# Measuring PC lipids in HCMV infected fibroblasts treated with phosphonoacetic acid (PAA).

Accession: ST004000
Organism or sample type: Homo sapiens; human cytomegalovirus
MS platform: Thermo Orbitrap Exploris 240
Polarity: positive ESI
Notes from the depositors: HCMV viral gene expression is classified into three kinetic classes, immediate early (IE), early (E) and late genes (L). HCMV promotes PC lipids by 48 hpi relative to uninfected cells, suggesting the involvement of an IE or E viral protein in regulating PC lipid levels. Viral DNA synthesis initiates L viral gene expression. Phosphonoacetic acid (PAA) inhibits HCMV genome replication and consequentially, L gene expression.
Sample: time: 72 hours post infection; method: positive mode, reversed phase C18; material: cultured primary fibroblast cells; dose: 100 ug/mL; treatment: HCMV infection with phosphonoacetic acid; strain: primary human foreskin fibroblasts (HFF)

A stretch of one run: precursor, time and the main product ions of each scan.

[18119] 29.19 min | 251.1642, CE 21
strong (>30%): 202.0778 251.1638
medium (5-30%): 59.9321 63.8979 93.0698 98.9773 180.9477

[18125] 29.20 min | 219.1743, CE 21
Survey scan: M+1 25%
strong (>30%): 219.1744
medium (5-30%): 90.0318 92.9355 102.9496 113.9748 166.1377 186.8605

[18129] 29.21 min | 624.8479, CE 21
strong (>30%): 203.0858
medium (5-30%): 82.0443 97.9477 149.0443 182.9883 207.9822 221.0846 239.0954 295.1032 385.1452 414.1428 490.3404 566.3196

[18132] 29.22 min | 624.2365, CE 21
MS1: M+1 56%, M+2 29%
strong (>30%): 211.8543 221.0842 239.0950 270.7422 295.1042 342.7682 369.1214 615.7904 624.2350

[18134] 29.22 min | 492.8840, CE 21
strong (>30%): 102.1277
medium (5-30%): 67.0124 158.9641 187.8031 258.1647 356.9089 360.1226 391.1216

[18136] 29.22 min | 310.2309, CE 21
strong (>30%): 207.1856 310.2309
medium (5-30%): 125.1072 187.1893

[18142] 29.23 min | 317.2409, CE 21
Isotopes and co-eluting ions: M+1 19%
strong (>30%): 84.9692 102.1278
medium (5-30%): 79.9153 99.9088 112.9275 239.0079

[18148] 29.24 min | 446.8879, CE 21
strong (>30%): 81.0926 83.0257 120.9946 156.0520

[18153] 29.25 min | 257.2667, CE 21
strong (>30%): 203.0852 257.2668
medium (5-30%): 69.0298 154.8324 190.7941 199.2142

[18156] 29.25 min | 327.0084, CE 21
strong (>30%): 203.0858
medium (5-30%): 77.0654 126.1381 234.8617 289.0747 298.8533 320.0162

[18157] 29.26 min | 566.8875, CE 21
strong (>30%): 61.3928 69.8375 102.7481 103.5106 154.6938 154.9056 156.1379 159.9612 217.7218

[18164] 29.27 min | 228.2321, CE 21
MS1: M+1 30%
strong (>30%): 228.2321
medium (5-30%): 76.9550

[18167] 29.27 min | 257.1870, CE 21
strong (>30%): 203.0855 257.1877
medium (5-30%): 55.0784 115.8809 196.0052 214.1806

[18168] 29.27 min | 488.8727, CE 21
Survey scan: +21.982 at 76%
strong (>30%): 202.0657 203.0854
medium (5-30%): 64.0339 75.0484 120.1416 146.9221 187.8074 248.9385

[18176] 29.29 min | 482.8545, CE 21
strong (>30%): 202.0775
medium (5-30%): 75.9964 80.9477 398.1847

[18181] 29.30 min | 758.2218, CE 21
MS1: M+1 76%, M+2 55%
strong (>30%): 299.0617 758.2213
medium (5-30%): 149.0449 202.0779 221.0845 239.0947 281.0515 341.0156 355.0704 359.0288 415.0370 429.0886 503.1067
weak (<5%): 585.0726

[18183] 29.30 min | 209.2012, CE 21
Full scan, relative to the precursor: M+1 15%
strong (>30%): 209.2012
medium (5-30%): 202.0773
weak (<5%): 64.0284 183.2253 187.1064 203.0842

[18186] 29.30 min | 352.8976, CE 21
strong (>30%): 202.0776 203.0854
medium (5-30%): 57.0786 97.1317 191.1139 195.7816 196.1156 219.2751 255.7740

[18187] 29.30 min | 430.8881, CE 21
strong (>30%): 158.9641 202.0777 430.8862
medium (5-30%): 72.0690 85.0169 93.9550 98.9842 145.1575 171.1120 298.0997 367.4412

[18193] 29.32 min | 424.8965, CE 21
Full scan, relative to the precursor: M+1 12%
strong (>30%): 158.9638 202.0773 203.0854 424.8970
medium (5-30%): 58.0518 274.0778 288.9223 415.1201

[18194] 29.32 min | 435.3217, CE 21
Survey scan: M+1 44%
strong (>30%): 202.0780
medium (5-30%): 119.0847 239.2084 308.3331 370.6927

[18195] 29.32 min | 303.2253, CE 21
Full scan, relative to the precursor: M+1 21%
strong (>30%): 102.1278 202.0776
medium (5-30%): 142.0278 153.8675 179.7828 193.1150

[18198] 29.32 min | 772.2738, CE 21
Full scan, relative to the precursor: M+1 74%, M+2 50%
strong (>30%): 202.0773 772.2739
medium (5-30%): 221.0840 254.9236 295.1042 473.3328 542.5170 575.2715 634.7327 701.7612 734.4718 739.5779 763.3401

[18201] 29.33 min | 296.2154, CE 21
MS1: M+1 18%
strong (>30%): 203.0853 207.1856 296.2155
medium (5-30%): 67.9148 90.9767 108.1217 111.0775 125.1073 163.9791 253.8974

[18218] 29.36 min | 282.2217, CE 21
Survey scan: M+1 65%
strong (>30%): 282.2217
medium (5-30%): 52.3118 54.3618 61.8767 77.4680 79.1327 83.3418 235.7756 237.4326 276.2203

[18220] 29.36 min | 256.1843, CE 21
strong (>30%): 256.1841
medium (5-30%): 194.0094
weak (<5%): 58.0136 77.0179 121.1080 243.9002 253.9158

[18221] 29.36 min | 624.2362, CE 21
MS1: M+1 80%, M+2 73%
strong (>30%): 203.0850
medium (5-30%): 115.1440 115.9204 118.1605 164.8191 171.8743 221.0841 225.0431 249.2038 319.3344 321.9709 369.1216 453.3685 624.2365

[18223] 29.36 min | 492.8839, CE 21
strong (>30%): 102.1277 158.9638
medium (5-30%): 91.0671 100.0529 105.9948 116.1559 128.0476 153.0531 205.8720 296.0683 468.0476 492.8838

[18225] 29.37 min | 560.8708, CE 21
strong (>30%): 158.9644 203.0850
medium (5-30%): 127.5712 169.6870 424.8962

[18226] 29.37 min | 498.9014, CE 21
strong (>30%): 72.6752 76.7765 81.1154 99.7011 101.6569 106.6378

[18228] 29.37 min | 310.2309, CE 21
strong (>30%): 207.1847 310.2320
medium (5-30%): 55.0125 62.8870 68.9865 71.9946 98.0406 125.1075 228.1091 285.3514

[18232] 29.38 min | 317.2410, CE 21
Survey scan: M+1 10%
strong (>30%): 102.1278 203.0857
medium (5-30%): 70.8916 79.9873 94.8610 196.7983 287.2004

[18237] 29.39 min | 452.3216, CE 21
strong (>30%): 75.9731 112.0833 193.1712 393.4621

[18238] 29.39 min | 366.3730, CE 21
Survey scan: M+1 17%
strong (>30%): 366.3729
medium (5-30%): 52.9582 74.9332 82.0767 172.8440

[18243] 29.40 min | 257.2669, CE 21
strong (>30%): 203.0853 257.2671
medium (5-30%): 88.8688 101.8618 113.9089 123.0006 206.2289

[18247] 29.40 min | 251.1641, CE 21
strong (>30%): 251.1647
medium (5-30%): 70.0801 82.9471

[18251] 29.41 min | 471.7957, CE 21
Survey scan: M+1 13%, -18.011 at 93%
strong (>30%): 203.0859
medium (5-30%): 90.0827 138.9953 379.9478 385.7750 408.7899

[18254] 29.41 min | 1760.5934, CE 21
strong (>30%): 203.0854
medium (5-30%): 196.1501 206.7629 293.7512 302.8872 307.7784 338.0489 558.9708 1122.9312

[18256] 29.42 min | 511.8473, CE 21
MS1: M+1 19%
strong (>30%): 55.9297 85.9597 118.0944 358.0360 479.7607

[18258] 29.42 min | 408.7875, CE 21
strong (>30%): 203.0855
medium (5-30%): 53.9101 86.0422 90.0863 318.7930

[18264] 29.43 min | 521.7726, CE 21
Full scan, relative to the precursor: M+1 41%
strong (>30%): 69.0247 75.9786 113.0399 171.9820 257.2345 301.0044 329.2321 330.8456 376.2353

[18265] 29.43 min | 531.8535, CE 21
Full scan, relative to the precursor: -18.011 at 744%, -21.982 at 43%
strong (>30%): 57.3045 58.8709 65.7414 68.2048 78.7738 80.4385 136.6092 202.4756 216.9392 244.9812 264.9452 352.4958 417.5883

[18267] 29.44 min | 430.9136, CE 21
strong (>30%): 158.9639 203.0851
medium (5-30%): 159.0486 240.8806 345.0652

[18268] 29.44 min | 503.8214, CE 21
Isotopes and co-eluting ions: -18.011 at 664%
strong (>30%): 203.0851
medium (5-30%): 156.9595 231.1580 283.1796 299.0616 313.6710

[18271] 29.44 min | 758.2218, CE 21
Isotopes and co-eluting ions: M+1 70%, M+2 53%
strong (>30%): 299.0616 758.2209
medium (5-30%): 149.0447 203.0859 221.0845 225.0429 239.0952 281.0512 341.0190 355.0691 359.0286 415.0362 429.0887 503.1079

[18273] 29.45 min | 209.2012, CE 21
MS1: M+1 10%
strong (>30%): 209.2011
weak (<5%): 153.8791

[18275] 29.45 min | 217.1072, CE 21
strong (>30%): 217.1062
medium (5-30%): 109.0605 128.9249 155.0703 173.0810 187.2014

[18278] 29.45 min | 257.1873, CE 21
strong (>30%): 257.1874
medium (5-30%): 60.9889 68.8880 69.0189 175.1282 235.7757

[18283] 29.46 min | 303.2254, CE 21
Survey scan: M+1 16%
strong (>30%): 55.3250 56.6307 63.8118 68.4743 68.8066 102.1277 264.2859 273.9690

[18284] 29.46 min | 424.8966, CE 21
strong (>30%): 158.9642 288.9227 424.8966
medium (5-30%): 66.9485 83.0813 104.0602 333.3743

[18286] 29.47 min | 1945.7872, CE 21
strong (>30%): 791.8870 807.7036 943.3713 965.6143 986.6330 1083.8538 1208.0234 1452.6351 1659.9563 1912.5474

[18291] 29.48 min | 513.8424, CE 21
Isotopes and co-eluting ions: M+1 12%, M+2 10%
strong (>30%): 203.0850
medium (5-30%): 89.1261 103.8670 219.8903 262.7215 388.7773

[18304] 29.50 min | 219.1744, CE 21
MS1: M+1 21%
strong (>30%): 202.0778 219.1743
medium (5-30%): 56.9684 79.9071 84.0567 203.0855

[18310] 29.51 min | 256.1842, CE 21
strong (>30%): 256.1841
medium (5-30%): 194.0092 202.0775
weak (<5%): 168.0205 205.1442

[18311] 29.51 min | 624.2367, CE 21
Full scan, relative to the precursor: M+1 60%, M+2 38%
strong (>30%): 202.0777 295.1027 624.2360
medium (5-30%): 85.9532 155.9163 203.0836 208.9949 239.0952 300.0779 554.6229

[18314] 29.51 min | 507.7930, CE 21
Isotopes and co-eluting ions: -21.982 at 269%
strong (>30%): 202.0775
medium (5-30%): 58.9050 108.1209 115.0273 115.9146 244.0815 273.9801 296.9165

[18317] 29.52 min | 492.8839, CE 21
strong (>30%): 102.1276 202.0773
medium (5-30%): 62.0268 73.9613 158.9641 167.1002 203.0855

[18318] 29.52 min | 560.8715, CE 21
strong (>30%): 158.9642 202.0778
medium (5-30%): 72.0513 166.8742

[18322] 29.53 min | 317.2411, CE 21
strong (>30%): 102.1278 202.0777
medium (5-30%): 56.0353 87.9486 229.0837 289.8419

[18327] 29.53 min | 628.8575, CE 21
strong (>30%): 202.0776
medium (5-30%): 136.8531 139.0964 178.8323 203.0816 239.9247 240.0325 421.9064 513.8729 533.5607
